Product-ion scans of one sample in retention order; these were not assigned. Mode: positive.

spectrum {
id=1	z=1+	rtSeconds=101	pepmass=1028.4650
1) 186.124: 1488
2) 213.087: 1091
3) 214.118: 2085
4) 230.113: 10000
5) 285.155: 1232
6) 297.155: 2192
7) 301.150: 4968
8) 302.097: 1132
9) 325.150: 3218
10) 343.160: 1615
11) 359.121: 1193
12) 386.167: 1710
13) 396.188: 1249
14) 414.198: 1072
15) 440.178: 1932
16) 479.188: 1394
17) 497.199: 1672
18) 511.215: 1154
19) 515.208: 1194
20) 538.260: 1350
21) 568.234: 1189
22) 586.247: 1353
23) 594.214: 1595
24) 612.225: 2477
25) 665.251: 1071
26) 683.258: 1387
27) 693.285: 3350
28) 700.325: 1553
29) 710.308: 1962
30) 711.293: 4949
31) 728.320: 3289
32) 754.335: 1595
33) 764.317: 3301
34) 781.344: 2007
35) 782.332: 7261
36) 799.357: 3621
}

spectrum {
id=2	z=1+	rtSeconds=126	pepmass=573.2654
1) 110.071: 385
2) 120.081: 204
3) 129.102: 10000
4) 130.106: 370
5) 187.144: 225
6) 215.139: 475
7) 229.155: 386
8) 259.129: 236
9) 270.123: 288
10) 276.155: 1932
11) 344.182: 224
12) 444.225: 271
13) 555.256: 380
14) 573.267: 2708
}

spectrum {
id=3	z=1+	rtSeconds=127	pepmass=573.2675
1) 102.055: 224
2) 110.071: 322
3) 116.071: 253
4) 120.081: 226
5) 129.102: 10000
6) 130.106: 518
7) 136.076: 292
8) 147.113: 223
9) 187.144: 285
10) 213.087: 344
11) 215.139: 728
12) 229.155: 349
13) 259.129: 352
14) 270.124: 370
15) 276.155: 1556
16) 298.119: 249
17) 344.181: 277
18) 444.224: 389
19) 555.256: 345
20) 573.267: 2771
}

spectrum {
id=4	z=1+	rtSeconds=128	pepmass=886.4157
1) 102.055: 224
2) 126.055: 219
3) 129.102: 380
4) 195.113: 837
5) 199.071: 211
6) 217.082: 313
7) 227.103: 873
8) 231.097: 210
9) 243.134: 352
10) 244.129: 417
11) 245.113: 660
12) 296.124: 329
13) 296.160: 403
14) 302.135: 351
15) 324.155: 3267
16) 340.186: 364
17) 341.182: 227
18) 409.245: 778
19) 426.197: 244
20) 437.239: 1383
21) 454.192: 249
22) 472.204: 207
23) 494.224: 242
24) 522.220: 838
25) 534.256: 378
26) 551.282: 944
27) 552.263: 251
28) 573.289: 705
29) 608.339: 360
30) 625.321: 226
31) 635.302: 497
32) 644.289: 233
33) 652.328: 271
34) 653.315: 1271
35) 670.341: 10000
36) 671.344: 1427
}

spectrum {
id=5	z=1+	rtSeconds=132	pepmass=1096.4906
1) 101.071: 1294
2) 132.102: 3325
3) 209.092: 1040
4) 225.098: 1573
5) 226.082: 2080
6) 229.155: 4863
7) 240.098: 1041
8) 241.082: 3594
9) 243.109: 4011
10) 258.109: 2695
11) 337.114: 2269
12) 339.203: 4336
13) 340.187: 1566
14) 351.130: 1847
15) 354.141: 2791
16) 355.124: 1862
17) 357.214: 1179
18) 368.156: 2103
19) 369.140: 6831
20) 372.151: 2030
21) 386.167: 1913
22) 438.162: 1554
23) 455.188: 1182
24) 465.173: 1385
25) 466.156: 2637
26) 483.183: 6182
27) 500.210: 3323
28) 576.206: 1450
29) 593.233: 1064
30) 594.215: 3901
31) 611.242: 10000
32) 612.247: 1148
33) 722.273: 1002
34) 723.258: 4192
35) 740.284: 6694
36) 741.287: 1605
}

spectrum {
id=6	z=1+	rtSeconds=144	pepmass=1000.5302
1) 129.102: 3586
2) 199.108: 1664
3) 227.102: 5791
4) 230.114: 2998
5) 239.150: 2366
6) 240.134: 2800
7) 257.160: 1272
8) 303.203: 5098
9) 310.139: 3738
10) 328.150: 4436
11) 341.182: 924
12) 345.177: 1538
13) 358.209: 1715
14) 412.183: 842
15) 413.251: 712
16) 414.235: 1204
17) 431.261: 1493
18) 438.198: 3711
19) 456.209: 6885
20) 457.212: 935
21) 532.308: 2949
22) 566.294: 759
23) 567.279: 808
24) 584.304: 7739
25) 585.306: 1049
26) 623.315: 828
27) 641.326: 878
28) 740.394: 1270
29) 741.384: 793
30) 758.404: 10000
31) 759.406: 1718
32) 871.488: 942
33) 883.452: 818
34) 982.516: 1129
35) 983.508: 844
36) 1000.530: 9922
}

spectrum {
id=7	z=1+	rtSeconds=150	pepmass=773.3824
1) 120.081: 482
2) 129.102: 526
3) 130.050: 390
4) 141.102: 317
5) 147.076: 1316
6) 167.081: 602
7) 169.097: 628
8) 169.133: 2986
9) 197.128: 3457
10) 215.139: 347
11) 227.103: 415
12) 244.129: 10000
13) 245.133: 688
14) 263.103: 447
15) 266.150: 809
16) 267.097: 275
17) 268.165: 325
18) 284.124: 1057
19) 315.166: 1055
20) 334.140: 812
21) 344.197: 795
22) 355.197: 895
23) 383.192: 1586
24) 388.186: 616
25) 413.218: 1310
26) 414.221: 270
27) 431.192: 556
28) 441.214: 833
29) 459.223: 3792
30) 460.227: 536
31) 485.240: 249
32) 502.266: 2354
33) 503.268: 318
34) 530.261: 2563
35) 531.264: 385
36) 773.382: 573
}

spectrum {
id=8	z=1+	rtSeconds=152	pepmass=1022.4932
1) 129.102: 144
2) 230.113: 126
3) 244.130: 126
4) 258.281: 109
5) 283.141: 200
6) 325.188: 109
7) 378.030: 111
8) 396.224: 143
9) 415.194: 145
10) 440.224: 177
11) 512.210: 1383
12) 603.264: 139
13) 663.275: 154
14) 782.418: 201
15) 794.347: 202
16) 875.806: 131
17) 879.432: 167
18) 890.402: 207
19) 907.427: 450
20) 923.424: 122
21) 925.436: 551
22) 926.438: 116
23) 983.040: 116
24) 1005.461: 115
25) 1022.490: 10000
}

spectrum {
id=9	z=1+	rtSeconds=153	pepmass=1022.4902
1) 117.075: 146
2) 129.102: 211
3) 178.076: 162
4) 200.086: 124
5) 229.155: 153
6) 244.129: 187
7) 272.907: 137
8) 279.175: 163
9) 299.790: 132
10) 350.124: 120
11) 397.183: 159
12) 487.167: 163
13) 512.210: 1199
14) 792.428: 152
15) 794.346: 274
16) 865.406: 168
17) 879.433: 322
18) 907.428: 283
19) 908.413: 150
20) 925.437: 490
21) 926.820: 176
22) 978.569: 155
23) 993.519: 152
24) 1022.490: 10000
}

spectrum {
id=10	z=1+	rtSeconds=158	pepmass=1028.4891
1) 129.102: 3557
2) 186.124: 3447
3) 187.071: 1705
4) 211.108: 404
5) 244.093: 2450
6) 268.129: 1403
7) 297.156: 1102
8) 301.114: 635
9) 315.166: 849
10) 325.151: 2241
11) 354.179: 410
12) 426.198: 798
13) 436.182: 323
14) 444.209: 920
15) 454.193: 2214
16) 493.204: 886
17) 511.215: 1649
18) 518.282: 1129
19) 557.295: 336
20) 575.304: 2172
21) 621.299: 1219
22) 630.273: 369
23) 639.309: 520
24) 740.358: 475
25) 750.341: 2344
26) 751.345: 352
27) 761.368: 386
28) 768.352: 4460
29) 769.356: 712
30) 869.401: 372
31) 879.384: 484
32) 897.395: 3240
33) 898.398: 746
34) 915.408: 342
35) 1010.478: 1215
36) 1028.489: 10000
}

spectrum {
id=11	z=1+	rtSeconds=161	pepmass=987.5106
1) 186.124: 1102
2) 200.139: 4219
3) 214.119: 1851
4) 215.139: 1202
5) 228.134: 5640
6) 240.098: 1356
7) 245.113: 1683
8) 258.108: 4468
9) 312.155: 1970
10) 329.182: 3538
11) 342.177: 2917
12) 353.182: 1287
13) 359.156: 1655
14) 371.193: 1642
15) 441.245: 1624
16) 455.213: 2150
17) 467.224: 1573
18) 472.240: 10000
19) 473.244: 1093
20) 485.236: 1498
21) 509.235: 1076
22) 540.303: 1416
23) 541.262: 2059
24) 551.245: 1364
25) 552.229: 2976
26) 568.270: 1389
27) 569.256: 4375
28) 586.284: 2491
29) 622.320: 1654
30) 664.331: 1188
31) 665.314: 2039
32) 682.341: 4719
33) 699.367: 2935
34) 779.357: 1617
35) 796.384: 2043
36) 895.451: 1169
}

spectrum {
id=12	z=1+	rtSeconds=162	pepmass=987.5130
1) 200.139: 3740
2) 214.119: 1748
3) 215.139: 1495
4) 228.134: 6323
5) 240.098: 1265
6) 245.113: 1761
7) 258.109: 4446
8) 312.155: 1895
9) 329.182: 3523
10) 342.177: 2446
11) 353.182: 1361
12) 359.156: 1552
13) 371.193: 1652
14) 441.245: 1819
15) 455.214: 1852
16) 467.226: 1720
17) 472.240: 10000
18) 482.225: 1068
19) 485.235: 1364
20) 504.283: 1066
21) 509.236: 1134
22) 541.262: 1621
23) 551.247: 1028
24) 552.229: 2969
25) 568.270: 1220
26) 569.256: 3481
27) 584.306: 1068
28) 586.284: 2296
29) 622.318: 1482
30) 664.330: 1088
31) 665.316: 1625
32) 682.341: 4287
33) 699.368: 2561
34) 779.359: 1602
35) 796.383: 1927
36) 895.453: 1237
}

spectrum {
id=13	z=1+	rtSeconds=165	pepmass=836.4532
1) 129.102: 5371
2) 130.106: 235
3) 136.076: 191
4) 181.097: 174
5) 183.149: 196
6) 199.108: 215
7) 226.119: 294
8) 227.102: 164
9) 228.171: 2120
10) 229.155: 747
11) 229.174: 207
12) 244.129: 254
13) 301.151: 393
14) 325.188: 424
15) 340.161: 161
16) 383.193: 200
17) 400.219: 216
18) 436.255: 654
19) 453.281: 240
20) 454.264: 419
21) 493.277: 156
22) 511.287: 750
23) 529.298: 1201
24) 530.300: 218
25) 533.272: 1044
26) 551.282: 3774
27) 552.286: 589
28) 590.293: 593
29) 608.304: 1538
30) 609.308: 224
31) 628.367: 269
32) 705.357: 245
33) 723.369: 415
34) 818.441: 1812
35) 819.443: 636
36) 836.451: 10000
}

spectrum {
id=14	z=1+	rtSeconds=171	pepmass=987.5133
1) 200.139: 6553
2) 214.119: 3389
3) 228.134: 10000
4) 245.113: 2773
5) 258.108: 6172
6) 297.156: 6680
7) 312.155: 2627
8) 315.166: 2686
9) 329.182: 4092
10) 342.177: 2632
11) 371.192: 2595
12) 372.152: 1909
13) 410.241: 2498
14) 441.245: 1635
15) 454.229: 1655
16) 455.213: 1676
17) 468.208: 1919
18) 471.219: 2212
19) 472.240: 9116
20) 485.236: 2148
21) 508.240: 3037
22) 525.267: 1713
23) 541.263: 1901
24) 552.228: 3220
25) 569.255: 4583
26) 584.303: 1885
27) 586.283: 2384
28) 665.315: 1914
29) 668.325: 2258
30) 682.341: 5020
31) 685.349: 1978
32) 699.367: 2664
33) 779.362: 1829
34) 796.385: 2308
35) 895.452: 1835
36) 912.478: 1902
}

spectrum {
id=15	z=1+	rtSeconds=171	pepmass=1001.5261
1) 186.124: 1649
2) 200.139: 4370
3) 214.119: 2250
4) 225.123: 1965
5) 228.134: 7847
6) 240.098: 2072
7) 245.113: 2286
8) 258.108: 5005
9) 312.156: 2063
10) 326.171: 1987
11) 329.182: 3696
12) 342.177: 3481
13) 359.156: 2920
14) 371.192: 2610
15) 441.245: 2859
16) 455.213: 2288
17) 467.226: 2119
18) 468.209: 2097
19) 469.229: 3225
20) 472.240: 10000
21) 485.235: 2115
22) 523.250: 2365
23) 541.261: 2073
24) 552.229: 2859
25) 569.257: 4333
26) 586.283: 2705
27) 665.314: 1761
28) 668.323: 1661
29) 682.341: 4917
30) 685.351: 1692
31) 696.357: 4294
32) 699.367: 2805
33) 779.357: 2524
34) 796.384: 2607
35) 895.451: 2020
36) 983.516: 2944
}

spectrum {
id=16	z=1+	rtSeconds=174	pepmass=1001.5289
1) 200.139: 3386
2) 212.103: 7720
3) 227.103: 1080
4) 228.134: 3464
5) 229.155: 10000
6) 230.114: 1166
7) 242.150: 1721
8) 245.114: 1956
9) 258.108: 3291
10) 272.124: 1163
11) 297.156: 2216
12) 311.171: 1339
13) 326.170: 1099
14) 329.182: 3208
15) 359.156: 2301
16) 371.192: 1328
17) 440.218: 1224
18) 440.250: 8311
19) 441.252: 1561
20) 454.231: 1118
21) 467.223: 1477
22) 468.208: 1199
23) 469.229: 1103
24) 472.241: 4663
25) 485.235: 1185
26) 551.246: 1081
27) 552.228: 2028
28) 569.255: 2190
29) 586.281: 1212
30) 668.322: 1163
31) 682.338: 3760
32) 696.355: 1765
33) 699.367: 1708
34) 796.385: 1315
35) 983.513: 3059
36) 984.514: 1346
}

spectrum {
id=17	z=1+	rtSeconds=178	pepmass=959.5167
1) 183.113: 1068
2) 200.139: 2698
3) 201.123: 1185
4) 227.102: 948
5) 228.134: 4377
6) 230.114: 5054
7) 244.129: 3164
8) 280.129: 1257
9) 297.156: 10000
10) 315.167: 3857
11) 343.197: 2076
12) 344.157: 1774
13) 353.182: 904
14) 410.239: 3647
15) 418.229: 1796
16) 438.235: 999
17) 457.241: 2328
18) 479.262: 922
19) 490.229: 1313
20) 492.209: 875
21) 507.256: 1226
22) 508.241: 3755
23) 525.266: 2036
24) 542.293: 1676
25) 553.298: 1121
26) 623.306: 1213
27) 640.329: 2251
28) 654.346: 1028
29) 657.357: 2659
30) 671.371: 1164
31) 737.347: 1503
32) 751.361: 938
33) 754.371: 1046
34) 850.433: 878
35) 867.457: 1205
36) 884.481: 966
}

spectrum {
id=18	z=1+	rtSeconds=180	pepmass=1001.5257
1) 101.071: 1035
2) 173.128: 837
3) 200.139: 2971
4) 201.123: 1326
5) 228.134: 3887
6) 242.150: 1324
7) 258.108: 1365
8) 272.124: 1234
9) 297.156: 10000
10) 315.166: 3259
11) 329.182: 1495
12) 353.182: 837
13) 369.140: 2139
14) 371.192: 1133
15) 386.167: 2206
16) 410.240: 4785
17) 452.250: 1200
18) 454.229: 2390
19) 482.224: 1738
20) 499.251: 1769
21) 521.271: 992
22) 539.281: 1522
23) 556.272: 1315
24) 556.310: 804
25) 569.256: 1103
26) 595.309: 860
27) 622.319: 1040
28) 639.346: 837
29) 664.330: 1080
30) 665.315: 861
31) 681.357: 929
32) 682.341: 3169
33) 699.367: 1624
34) 779.356: 1050
35) 796.383: 1267
36) 926.493: 837
}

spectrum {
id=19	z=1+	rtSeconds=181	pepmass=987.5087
1) 200.139: 3896
2) 201.123: 848
3) 228.134: 5171
4) 258.108: 4861
5) 280.129: 1287
6) 297.156: 10000
7) 315.166: 4023
8) 353.182: 844
9) 371.192: 1626
10) 372.151: 3894
11) 410.240: 3213
12) 438.234: 1070
13) 440.214: 1043
14) 457.240: 925
15) 458.223: 978
16) 468.209: 1010
17) 479.261: 903
18) 485.235: 3406
19) 490.230: 901
20) 508.240: 2849
21) 525.266: 1876
22) 555.240: 1204
23) 581.293: 1210
24) 591.277: 980
25) 608.304: 1179
26) 650.314: 1558
27) 651.299: 1952
28) 667.341: 873
29) 668.325: 4189
30) 685.351: 2386
31) 737.346: 839
32) 748.315: 850
33) 765.341: 1829
34) 782.367: 1501
35) 878.426: 1024
36) 895.452: 1173
}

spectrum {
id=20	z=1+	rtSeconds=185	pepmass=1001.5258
1) 200.139: 3894
2) 201.123: 1128
3) 228.134: 5713
4) 258.108: 4927
5) 280.129: 1488
6) 297.156: 10000
7) 315.166: 4048
8) 353.182: 1246
9) 371.193: 1785
10) 372.151: 4243
11) 410.240: 3430
12) 440.214: 1566
13) 457.241: 928
14) 458.224: 1195
15) 468.208: 1130
16) 485.235: 3535
17) 495.221: 1104
18) 508.240: 2673
19) 525.266: 1777
20) 555.241: 1475
21) 581.293: 1490
22) 591.277: 1096
23) 598.320: 988
24) 608.304: 1125
25) 633.288: 977
26) 650.315: 1511
27) 651.299: 2139
28) 667.341: 953
29) 668.325: 4434
30) 682.341: 1658
31) 685.352: 2710
32) 764.357: 992
33) 765.340: 2015
34) 782.367: 1667
35) 878.426: 1081
36) 895.451: 1425
}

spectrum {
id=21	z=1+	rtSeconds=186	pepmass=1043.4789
1) 125.071: 552
2) 159.092: 348
3) 169.097: 510
4) 213.087: 529
5) 228.134: 475
6) 256.144: 1873
7) 266.113: 649
8) 283.140: 1536
9) 284.124: 1126
10) 284.139: 4868
11) 285.143: 305
12) 341.161: 1478
13) 343.161: 364
14) 368.229: 616
15) 370.172: 323
16) 380.157: 446
17) 381.140: 911
18) 396.224: 2090
19) 397.227: 306
20) 398.167: 4917
21) 399.170: 477
22) 410.183: 544
23) 428.193: 1516
24) 436.183: 773
25) 466.229: 840
26) 483.256: 1373
27) 494.224: 1081
28) 497.214: 580
29) 511.251: 5151
30) 512.254: 627
31) 515.224: 1276
32) 533.235: 10000
33) 534.238: 1373
34) 591.277: 323
35) 608.304: 334
36) 646.320: 1078
}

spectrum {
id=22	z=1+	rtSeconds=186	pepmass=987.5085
1) 200.139: 4048
2) 228.134: 5255
3) 258.109: 4867
4) 280.130: 1069
5) 296.198: 886
6) 297.156: 10000
7) 298.160: 872
8) 315.166: 4749
9) 371.192: 1334
10) 372.151: 3570
11) 410.240: 3416
12) 428.215: 891
13) 440.216: 916
14) 458.226: 1372
15) 468.209: 982
16) 479.263: 914
17) 485.236: 3190
18) 490.231: 965
19) 495.219: 1175
20) 508.240: 3118
21) 525.266: 2073
22) 537.233: 868
23) 542.293: 1228
24) 555.241: 1196
25) 591.276: 1507
26) 608.305: 1136
27) 650.314: 1237
28) 651.300: 2017
29) 667.343: 955
30) 668.325: 4030
31) 685.352: 2204
32) 760.384: 973
33) 765.341: 1571
34) 782.365: 1634
35) 895.453: 1530
36) 912.479: 940
}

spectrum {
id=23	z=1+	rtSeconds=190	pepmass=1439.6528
1) 281.837: 152
2) 286.975: 157
3) 344.182: 318
4) 380.189: 160
5) 397.185: 192
6) 440.225: 414
7) 512.210: 1479
8) 533.237: 772
9) 684.626: 158
10) 748.676: 164
11) 772.974: 197
12) 794.341: 249
13) 879.427: 216
14) 928.451: 176
15) 1086.789: 201
16) 1199.580: 329
17) 1252.041: 183
18) 1334.613: 190
19) 1352.619: 252
20) 1387.009: 237
21) 1422.615: 219
22) 1439.653: 10000
}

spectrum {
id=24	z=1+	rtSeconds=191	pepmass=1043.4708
1) 125.071: 858
2) 129.102: 422
3) 155.082: 406
4) 169.097: 435
5) 213.087: 778
6) 228.134: 757
7) 245.113: 1130
8) 256.144: 1378
9) 283.140: 716
10) 284.124: 978
11) 284.139: 4268
12) 341.160: 1129
13) 344.182: 438
14) 371.192: 546
15) 381.141: 609
16) 396.223: 1492
17) 398.167: 3308
18) 410.182: 763
19) 414.195: 415
20) 428.193: 2068
21) 429.194: 431
22) 436.183: 730
23) 466.226: 502
24) 483.258: 778
25) 494.223: 896
26) 497.215: 425
27) 511.251: 3718
28) 513.267: 414
29) 515.225: 750
30) 533.235: 10000
31) 551.244: 657
32) 594.239: 484
33) 646.319: 603
34) 664.329: 609
35) 805.765: 399
36) 1010.209: 415
}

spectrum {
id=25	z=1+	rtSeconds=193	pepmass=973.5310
1) 200.139: 3794
2) 201.123: 1069
3) 216.134: 1024
4) 228.134: 6016
5) 244.129: 9023
6) 280.129: 1324
7) 297.156: 10000
8) 315.166: 4844
9) 341.145: 1277
10) 357.213: 3523
11) 358.172: 2786
12) 367.160: 934
13) 409.207: 1063
14) 410.240: 3757
15) 432.246: 1710
16) 438.235: 1028
17) 444.244: 943
18) 471.257: 2971
19) 479.261: 1014
20) 508.239: 3425
21) 523.252: 1119
22) 525.268: 2499
23) 541.259: 1019
24) 542.292: 1406
25) 567.313: 1097
26) 636.333: 1438
27) 637.319: 1398
28) 653.362: 963
29) 654.346: 4094
30) 671.372: 2817
31) 705.317: 1064
32) 734.334: 993
33) 751.359: 2229
34) 768.389: 2214
35) 881.468: 1171
36) 898.497: 1053
}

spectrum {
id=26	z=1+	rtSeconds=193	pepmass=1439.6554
1) 125.923: 445
2) 141.967: 470
3) 158.941: 544
4) 165.201: 446
5) 200.070: 455
6) 218.203: 434
7) 333.041: 457
8) 340.000: 438
9) 440.224: 556
10) 512.209: 1143
11) 533.238: 663
12) 792.871: 502
13) 800.030: 533
14) 916.258: 515
15) 959.179: 468
16) 978.124: 503
17) 1010.579: 515
18) 1028.782: 524
19) 1439.656: 10000
}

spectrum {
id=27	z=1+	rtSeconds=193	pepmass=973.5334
1) 200.139: 3374
2) 201.123: 1271
3) 216.134: 1246
4) 227.102: 1081
5) 228.134: 5376
6) 244.129: 8486
7) 280.129: 1100
8) 286.140: 1111
9) 297.156: 10000
10) 315.166: 3506
11) 335.171: 1180
12) 357.212: 2625
13) 358.172: 2074
14) 410.239: 1881
15) 432.244: 1866
16) 448.254: 1429
17) 471.256: 2944
18) 480.244: 1064
19) 490.231: 920
20) 508.239: 2539
21) 525.266: 1804
22) 541.261: 1217
23) 542.293: 930
24) 567.313: 1307
25) 580.308: 975
26) 608.300: 860
27) 636.335: 961
28) 637.319: 924
29) 653.361: 1434
30) 654.345: 4194
31) 671.371: 1869
32) 751.362: 1448
33) 768.390: 1486
34) 864.449: 892
35) 881.473: 1266
36) 898.496: 1031
}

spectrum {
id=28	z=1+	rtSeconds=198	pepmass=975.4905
1) 183.149: 1652
2) 200.139: 3079
3) 201.123: 1530
4) 211.144: 2756
5) 228.134: 6338
6) 246.091: 5342
7) 280.129: 1556
8) 297.156: 10000
9) 315.167: 4651
10) 359.175: 1893
11) 360.134: 4036
12) 377.145: 1257
13) 401.203: 4111
14) 410.240: 2937
15) 438.234: 1207
16) 473.217: 3518
17) 476.214: 1222
18) 479.262: 1646
19) 498.203: 1478
20) 507.257: 1130
21) 508.185: 1121
22) 508.239: 4270
23) 525.211: 1200
24) 525.267: 3398
25) 526.196: 1412
26) 542.294: 1340
27) 543.224: 1434
28) 586.304: 1216
29) 611.285: 1139
30) 639.279: 2300
31) 656.306: 3198
32) 673.335: 3992
33) 736.296: 1766
34) 753.325: 1678
35) 770.351: 2428
36) 883.431: 1747
}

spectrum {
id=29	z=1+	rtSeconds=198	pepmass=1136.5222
1) 155.081: 1024
2) 186.124: 433
3) 201.123: 737
4) 214.118: 409
5) 284.124: 6299
6) 300.155: 432
7) 301.150: 424
8) 312.155: 1035
9) 369.213: 2532
10) 397.208: 7183
11) 398.211: 435
12) 428.142: 415
13) 429.234: 1080
14) 449.203: 443
15) 468.282: 1354
16) 478.266: 734
17) 480.209: 450
18) 496.277: 3914
19) 497.280: 412
20) 508.239: 410
21) 527.210: 491
22) 542.319: 494
23) 548.272: 417
24) 582.324: 471
25) 593.294: 687
26) 610.320: 1467
27) 625.318: 1530
28) 640.297: 477
29) 694.340: 755
30) 709.388: 1270
31) 712.355: 466
32) 807.426: 809
33) 825.435: 10000
34) 826.439: 1947
35) 923.411: 2418
36) 924.411: 416
}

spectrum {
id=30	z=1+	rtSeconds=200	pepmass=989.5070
1) 173.128: 1202
2) 200.139: 2593
3) 201.124: 1293
4) 203.139: 853
5) 228.134: 5581
6) 229.154: 1127
7) 246.091: 5088
8) 280.129: 1807
9) 296.197: 929
10) 297.156: 10000
11) 315.167: 4099
12) 359.174: 1225
13) 360.133: 2507
14) 393.212: 1089
15) 410.240: 3005
16) 438.234: 1376
17) 448.222: 927
18) 456.191: 891
19) 473.218: 2825
20) 479.263: 1165
21) 480.245: 1012
22) 498.202: 1406
23) 508.239: 2522
24) 525.265: 2664
25) 526.196: 1173
26) 543.222: 1406
27) 560.252: 1069
28) 638.299: 1046
29) 639.281: 1761
30) 640.239: 854
31) 656.307: 3516
32) 673.331: 2360
33) 708.305: 1033
34) 753.323: 1863
35) 770.353: 1261
36) 866.406: 1272
}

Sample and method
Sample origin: Streptomyces sp.
Mass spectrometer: Q Exactive
Extract: methanol
Time: 14 days
Method: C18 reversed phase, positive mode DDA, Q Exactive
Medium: ISP-2 agar
Material: culture extract
Data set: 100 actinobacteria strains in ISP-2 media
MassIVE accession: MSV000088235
